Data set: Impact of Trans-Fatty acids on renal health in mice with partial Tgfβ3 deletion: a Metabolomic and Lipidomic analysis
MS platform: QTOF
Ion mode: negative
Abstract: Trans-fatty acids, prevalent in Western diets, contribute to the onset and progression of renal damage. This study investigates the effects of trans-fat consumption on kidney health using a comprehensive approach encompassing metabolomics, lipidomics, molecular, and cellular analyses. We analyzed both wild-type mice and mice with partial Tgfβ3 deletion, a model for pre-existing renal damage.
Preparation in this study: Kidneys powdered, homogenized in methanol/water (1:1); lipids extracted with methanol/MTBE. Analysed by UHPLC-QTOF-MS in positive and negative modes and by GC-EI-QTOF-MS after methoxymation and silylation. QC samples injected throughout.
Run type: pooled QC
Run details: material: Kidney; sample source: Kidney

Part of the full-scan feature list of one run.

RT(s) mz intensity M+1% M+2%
1201 430.010 1.1e3 - -
1204 1171.211 1.2e3 - -
1205 1187.188 1.2e3 - -
1205 178.992 1.1e3 - -
1206 918.670 3.1e3 56 -
1206 118.980 1.1e3 - -
1207 1118.138 1.2e3 - -
1208 155.989 1.1e3 - -
1211 459.003 3.1e3 - -
1211 139.891 1.0e3 - -
1211 697.654 9.9e2 - -
1213 670.029 1.9e3 - -
1214 377.948 1.0e3 - -
1215 233.861 1.0e3 - -
1216 330.953 2.0e3 - -
1216 793.655 1.2e3 - -
1216 207.920 1.1e3 - -
1217 355.987 1.0e3 - -
1218 363.927 1.0e3 - -
1220 376.950 1.5e3 - -
1222 255.941 1.4e3 - -
1225 188.947 1.1e3 - -
1225 1019.956 1.0e3 - -
1226 270.972 1.2e3 - -
1227 181.926 1.9e3 - -
1227 708.652 1.1e3 - -
1227 426.890 1.1e3 - -
1227 97.946 1.1e3 - -
1227 198.892 1.0e3 - -
1228 1191.158 1.3e3 - -
1228 740.678 1.0e3 - -
1228 393.172 1.0e3 - -
1229 336.870 1.1e3 - -
1229 327.184 1.0e3 - -
1230 449.971 1.7e3 - -
1230 1185.193 1.5e3 - -
1230 1201.187 1.5e3 - -
1230 340.985 1.4e3 - -
1230 257.919 1.1e3 - -
1230 522.990 1.1e3 - -
1230 176.909 1.0e3 - -
1231 1174.165 1.8e3 - -
1231 117.935 1.2e3 - -
1231 175.962 1.1e3 - -
1232 330.953 1.4e3 - -
1233 671.029 1.1e3 - -
1235 1186.189 1.7e3 - -
1237 1189.165 1.5e3 - -
1237 136.863 1.1e3 - -
1238 336.875 1.3e3 - -
1238 231.931 1.1e3 - -
1239 744.049 1.3e3 - -
1239 444.017 1.2e3 - -
1240 281.985 1.6e3 - -
1240 1188.168 1.5e3 - -
1240 1177.160 1.5e3 78 -
1240 213.916 1.1e3 - -
1240 1172.205 1.0e3 - -
1241 158.939 1.1e3 - -
1245 1198.188 2.0e3 - -
1245 1184.192 1.7e3 - -
1245 377.948 9.9e2 - -
1246 70.999 1.0e3 - -
1248 1190.160 1.5e3 - -
1250 1199.189 2.0e3 - -
1250 1176.161 1.9e3 - -
1251 121.029 1.2e3 - -
1251 1192.156 1.1e3 - -
1252 370.003 3.3e3 - -
1252 1170.211 1.3e3 - -
1254 250.984 1.1e3 - -
1255 146.923 2.8e3 - -
1255 722.668 1.2e3 - -
1255 880.085 1.1e3 - -
1255 270.975 1.1e3 - -
1256 746.045 1.0e3 - -
1257 291.884 1.2e3 - -
1258 336.867 1.4e3 - -
1259 236.952 2.0e3 - -
1259 745.047 1.0e3 - -
1260 255.938 1.1e3 - -
1260 225.897 9.9e2 - -
1261 339.875 1.1e3 - -
1261 393.895 1.0e3 - -
1262 150.962 1.2e3 - -
1262 350.861 1.1e3 - -
1263 231.931 1.3e3 - -
1263 257.920 1.1e3 - -
1263 451.969 1.1e3 - -
1264 1200.187 2.0e3 - -
1264 207.921 1.2e3 - -
1264 465.920 1.1e3 - -
1265 1202.185 1.1e3 - -
1265 68.996 1.0e3 - -
1265 232.891 1.0e3 - -
1266 180.900 3.3e3 - -
1266 386.983 1.2e3 - -
1266 222.949 1.1e3 - -
1267 97.946 1.1e3 - -
1267 1166.134 9.9e2 - -
